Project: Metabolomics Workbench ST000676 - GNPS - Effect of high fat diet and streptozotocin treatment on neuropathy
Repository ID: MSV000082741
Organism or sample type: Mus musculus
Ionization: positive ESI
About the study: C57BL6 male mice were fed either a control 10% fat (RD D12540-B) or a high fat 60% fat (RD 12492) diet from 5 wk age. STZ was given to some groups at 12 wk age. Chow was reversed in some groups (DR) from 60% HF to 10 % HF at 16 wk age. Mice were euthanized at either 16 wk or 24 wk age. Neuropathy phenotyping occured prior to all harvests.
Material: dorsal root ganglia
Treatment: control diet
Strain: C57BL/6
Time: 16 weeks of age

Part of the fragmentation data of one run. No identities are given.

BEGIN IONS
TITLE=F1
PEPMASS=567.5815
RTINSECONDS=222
111.0923 69
184.0760 16
270.2761 100
270.3159 79
284.2957 17
298.3111 100
298.3482 28
298.3687 6
523.3848 8
567.5875 67
END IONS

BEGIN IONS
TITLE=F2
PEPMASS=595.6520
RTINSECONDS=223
139.1227 4
298.3087 100
298.3468 24
END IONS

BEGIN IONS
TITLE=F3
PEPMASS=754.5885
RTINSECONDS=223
298.3142 50
298.3467 100
401.2273 20
457.2895 37
END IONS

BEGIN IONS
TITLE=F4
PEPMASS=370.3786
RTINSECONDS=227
59.0632 79
88.1142 8
254.2826 12
312.3248 30
314.2939 8
325.3286 37
335.3052 11
352.3567 100
352.4055 9
353.3423 43
END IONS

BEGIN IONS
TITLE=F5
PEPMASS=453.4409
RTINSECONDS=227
59.0641 12
123.1214 2
175.0366 2
366.3776 3
395.3611 4
413.2690 2
417.3498 3
435.4140 8
436.3645 3
453.4385 100
END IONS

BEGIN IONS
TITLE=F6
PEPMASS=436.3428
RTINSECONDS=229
149.0234 43
167.0344 8
217.0496 3
279.1647 6
376.2739 5
377.1317 5
391.2865 52
419.3192 8
419.3714 4
436.3431 100
END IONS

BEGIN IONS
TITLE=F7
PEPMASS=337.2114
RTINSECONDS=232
59.0635 100
279.0858 7
319.2969 5
320.3008 11
337.2152 67
END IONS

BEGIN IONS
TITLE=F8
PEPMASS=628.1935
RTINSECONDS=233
223.0627 27
267.0007 19
281.0495 16
297.0850 8
341.0169 14
355.0703 82
371.1010 100
429.0904 16
445.1227 21
628.1951 81
END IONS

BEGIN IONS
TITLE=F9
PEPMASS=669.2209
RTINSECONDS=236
59.0639 14
227.0013 2
272.2995 5
279.0910 18
279.1146 5
279.1488 7
391.3108 4
413.2570 11
529.9829 23
669.2113 100
END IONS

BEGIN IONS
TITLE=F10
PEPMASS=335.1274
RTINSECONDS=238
109.1045 3
149.0251 6
149.1285 1
219.0760 2
252.0896 1
256.9643 2
276.2278 1
282.2325 1
317.3084 1
335.1266 100
END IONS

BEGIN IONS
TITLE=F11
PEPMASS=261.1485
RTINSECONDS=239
98.9774 100
99.9818 42
140.9917 41
158.9967 14
159.0308 26
159.0696 14
159.9965 29
160.0341 29
201.0338 49
201.0595 32
END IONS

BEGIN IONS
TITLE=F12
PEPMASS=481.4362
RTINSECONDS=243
140.1414 22
284.3306 100
285.3344 85
369.3132 16
413.2828 25
425.3650 38
425.3831 23
459.3459 36
463.4605 77
464.4334 43
END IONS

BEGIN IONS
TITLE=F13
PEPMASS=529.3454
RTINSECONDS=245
211.0526 7
267.1141 2
284.3276 3
284.3410 1
285.3353 3
361.1587 5
417.2178 23
473.2859 24
473.3314 1
529.3476 100
END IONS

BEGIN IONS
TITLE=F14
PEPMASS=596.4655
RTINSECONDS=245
284.3315 100
285.3370 12
END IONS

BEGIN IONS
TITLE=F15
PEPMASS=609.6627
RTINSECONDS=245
284.3314 100
326.3419 32
609.6653 29
END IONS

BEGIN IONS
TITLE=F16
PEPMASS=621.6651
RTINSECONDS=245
284.3311 100
338.3425 77
621.6656 29
END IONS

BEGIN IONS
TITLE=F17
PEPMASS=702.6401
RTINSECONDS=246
284.3319 100
312.3642 19
702.6429 40
END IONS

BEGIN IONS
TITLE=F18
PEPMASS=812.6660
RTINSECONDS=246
284.3306 62
812.6721 100
END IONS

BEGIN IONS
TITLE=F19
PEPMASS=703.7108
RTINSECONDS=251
284.3304 100
285.3346 37
312.3612 6
313.3658 5
350.3422 28
420.3839 93
703.7076 57
END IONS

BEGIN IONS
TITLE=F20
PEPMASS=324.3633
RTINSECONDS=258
69.0710 1
83.0858 1
86.0977 1
97.1029 1
149.0234 12
205.0859 5
223.1088 1
279.1590 10
307.2206 1
324.3606 100
END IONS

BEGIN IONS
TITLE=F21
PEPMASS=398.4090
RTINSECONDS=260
59.0635 26
128.0693 4
256.2594 9
285.3295 4
340.3581 63
363.3611 7
380.3660 4
380.3943 8
381.3716 23
398.4101 100
END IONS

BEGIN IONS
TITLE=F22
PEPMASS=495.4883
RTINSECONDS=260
210.1769 1
239.2157 1
301.1400 1
413.2702 22
434.4783 3
460.4565 2
477.2225 1
477.4793 22
478.4600 6
495.4875 100
END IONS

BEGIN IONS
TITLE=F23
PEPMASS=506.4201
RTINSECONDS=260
88.1125 46
284.3326 3
321.1303 9
375.2191 8
377.1984 13
433.2499 18
489.3104 39
489.3919 7
506.4205 100
END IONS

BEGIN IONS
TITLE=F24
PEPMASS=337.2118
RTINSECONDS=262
59.0633 100
279.0949 6
337.2145 69
END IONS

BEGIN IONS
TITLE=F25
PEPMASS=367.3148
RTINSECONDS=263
88.1130 100
89.1166 36
297.3294 5
322.3124 8
349.3312 21
END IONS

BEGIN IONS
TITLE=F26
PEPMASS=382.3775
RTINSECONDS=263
59.0634 16
102.1308 9
183.1770 6
254.2830 8
312.3331 30
324.3267 8
336.3644 7
349.3269 6
364.3960 100
365.3500 15
END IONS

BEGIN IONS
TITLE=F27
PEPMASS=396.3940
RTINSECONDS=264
59.0633 16
254.2809 6
284.3309 4
326.3433 17
336.3661 5
338.3454 55
378.3723 5
379.3476 4
379.3665 3
396.3890 100
END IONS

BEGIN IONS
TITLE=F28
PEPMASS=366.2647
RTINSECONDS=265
88.1133 100
296.3324 4
348.3273 8
366.2642 23
END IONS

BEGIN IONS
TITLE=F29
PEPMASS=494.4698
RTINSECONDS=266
88.1135 17
102.1300 35
293.1928 13
295.2344 16
348.3257 16
360.3207 17
436.3069 17
476.2354 95
476.4507 15
494.4702 100
END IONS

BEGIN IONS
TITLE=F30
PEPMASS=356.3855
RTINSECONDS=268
304.3093 7
322.3190 12
339.3460 100
356.3819 11
END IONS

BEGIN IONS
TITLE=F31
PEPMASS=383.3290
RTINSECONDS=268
59.0663 1
183.1745 2
301.1407 24
324.3333 2
338.3372 2
348.3246 2
365.3588 2
365.3924 2
366.3796 2
383.3308 100
END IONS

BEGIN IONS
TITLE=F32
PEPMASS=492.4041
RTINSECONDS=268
102.1294 100
149.0287 7
307.1065 9
363.1690 8
391.2653 13
391.2855 9
451.2824 7
474.4326 8
475.2934 19
475.3179 19
END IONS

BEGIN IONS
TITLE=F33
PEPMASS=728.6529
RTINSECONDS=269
149.0223 27
167.0328 8
279.1590 13
338.3454 9
338.3781 62
391.2846 100
END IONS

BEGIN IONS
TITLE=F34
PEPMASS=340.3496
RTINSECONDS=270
254.2853 100
270.3175 6
280.3004 9
284.2963 9
298.3110 51
305.3116 9
323.3218 15
END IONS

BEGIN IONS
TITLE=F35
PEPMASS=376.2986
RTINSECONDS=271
209.1283 5
218.1357 4
302.1900 7
335.1260 2
341.3007 10
341.3135 7
359.2158 5
359.2939 4
359.3157 7
376.2955 100
END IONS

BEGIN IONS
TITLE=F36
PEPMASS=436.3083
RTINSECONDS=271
149.0221 14
167.0331 2
279.1581 3
376.2903 44
377.1271 2
391.2868 15
418.4173 3
419.3109 6
419.3317 3
436.3091 100
END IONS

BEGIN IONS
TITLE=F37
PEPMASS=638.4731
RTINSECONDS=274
301.1391 100
301.1624 18
326.3423 75
327.3422 56
341.3163 28
534.2699 10
582.0946 13
621.3113 50
621.5042 20
638.4803 66
END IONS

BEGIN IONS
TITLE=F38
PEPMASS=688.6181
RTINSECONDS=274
149.0213 5
270.3161 17
298.3127 15
298.3476 100
391.2914 6
503.3069 5
688.6166 60
END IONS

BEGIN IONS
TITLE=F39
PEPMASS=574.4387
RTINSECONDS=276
102.1288 40
279.1587 3
361.1928 4
417.2570 4
473.3178 15
574.4390 100
END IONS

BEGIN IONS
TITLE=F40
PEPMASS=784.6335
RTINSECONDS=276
361.1943 20
417.2564 33
473.3192 100
784.6393 63
END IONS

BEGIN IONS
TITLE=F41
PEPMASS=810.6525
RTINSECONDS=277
338.3784 35
354.2504 4
361.1937 13
372.2625 4
417.2565 23
473.3179 86
810.6517 100
END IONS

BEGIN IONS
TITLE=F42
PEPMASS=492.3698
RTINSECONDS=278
306.1327 6
307.1382 5
362.1963 21
363.1982 30
418.2603 10
419.2608 31
475.3247 100
END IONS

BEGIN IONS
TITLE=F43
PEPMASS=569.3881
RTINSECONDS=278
97.0772 49
270.3102 4
271.3186 8
509.2420 5
552.4511 6
569.3857 100
END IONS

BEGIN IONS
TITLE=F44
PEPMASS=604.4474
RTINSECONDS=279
132.1374 26
326.3432 100
604.4517 39
END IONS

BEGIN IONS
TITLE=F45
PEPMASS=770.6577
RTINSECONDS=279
298.3103 100
361.1949 10
417.2552 14
473.3171 35
475.3208 5
END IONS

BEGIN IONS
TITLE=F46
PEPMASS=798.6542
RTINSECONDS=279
326.3423 83
391.2839 6
417.2528 7
473.3178 18
798.6519 100
END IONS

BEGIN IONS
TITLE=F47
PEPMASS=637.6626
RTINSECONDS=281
312.3250 5
326.3429 100
509.1866 9
565.2592 7
620.4937 15
621.3119 61
637.6623 23
END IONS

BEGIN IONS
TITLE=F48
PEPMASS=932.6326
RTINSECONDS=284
312.3260 9
312.3687 5
473.3130 5
621.3104 100
926.8677 5
932.6350 92
END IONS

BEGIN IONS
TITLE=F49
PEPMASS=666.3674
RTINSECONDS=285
301.1443 2
326.3489 4
326.3759 3
509.1703 11
565.2385 4
621.3132 53
621.3553 4
666.3695 100
END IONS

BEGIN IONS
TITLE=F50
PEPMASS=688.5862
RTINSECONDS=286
149.0223 10
270.3145 33
298.3102 100
298.3440 31
391.2840 17
393.2962 8
END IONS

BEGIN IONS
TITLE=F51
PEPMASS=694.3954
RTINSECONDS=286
74.0960 7
302.1447 3
303.1484 3
383.3285 2
413.2728 5
415.2685 4
532.2809 2
579.5337 40
579.5663 4
694.4019 100
END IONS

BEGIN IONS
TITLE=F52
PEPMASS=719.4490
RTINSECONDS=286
300.3285 7
301.1430 32
301.3419 4
441.2989 100
719.4567 35
END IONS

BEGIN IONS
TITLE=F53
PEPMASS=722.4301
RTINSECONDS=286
102.1294 13
270.3155 2
284.3293 3
291.2357 3
332.3206 2
397.2846 2
621.3143 12
705.4470 1
705.4943 9
722.4340 100
END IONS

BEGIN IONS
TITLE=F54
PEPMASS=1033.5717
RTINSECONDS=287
413.2473 6
413.2696 42
560.4344 9
643.2930 92
997.5706 4
1033.5638 100
END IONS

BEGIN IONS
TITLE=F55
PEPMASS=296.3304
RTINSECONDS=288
149.0234 100
205.0867 20
279.1590 19
296.3320 21
END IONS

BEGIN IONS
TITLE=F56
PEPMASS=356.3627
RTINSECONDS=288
59.0631 49
254.2831 5
280.3006 18
298.2986 6
298.3135 6
322.3203 5
338.3421 21
338.3770 41
339.3454 25
356.3586 100
END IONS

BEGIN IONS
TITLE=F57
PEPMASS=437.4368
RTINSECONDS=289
149.0205 13
150.0287 10
217.0529 7
261.0500 10
377.1226 28
381.2970 8
392.2896 15
420.3165 24
420.3402 7
437.4395 100
END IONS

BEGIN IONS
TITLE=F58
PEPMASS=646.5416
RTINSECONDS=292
88.1125 8
253.1911 11
335.2419 5
353.2499 35
368.3529 100
368.4295 22
371.2584 33
389.2706 50
611.4995 7
629.5134 9
END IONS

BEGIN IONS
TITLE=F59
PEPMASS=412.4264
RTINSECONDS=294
59.0633 12
284.2932 7
300.3188 3
324.3206 7
338.3739 6
354.3755 20
394.3716 4
394.4304 2
395.3949 8
412.4286 100
END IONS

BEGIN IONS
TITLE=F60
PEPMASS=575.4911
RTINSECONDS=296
88.1133 94
89.1163 16
149.0228 12
206.0910 7
279.1620 12
280.1635 7
296.3290 5
297.3380 6
515.3386 11
558.4634 100
END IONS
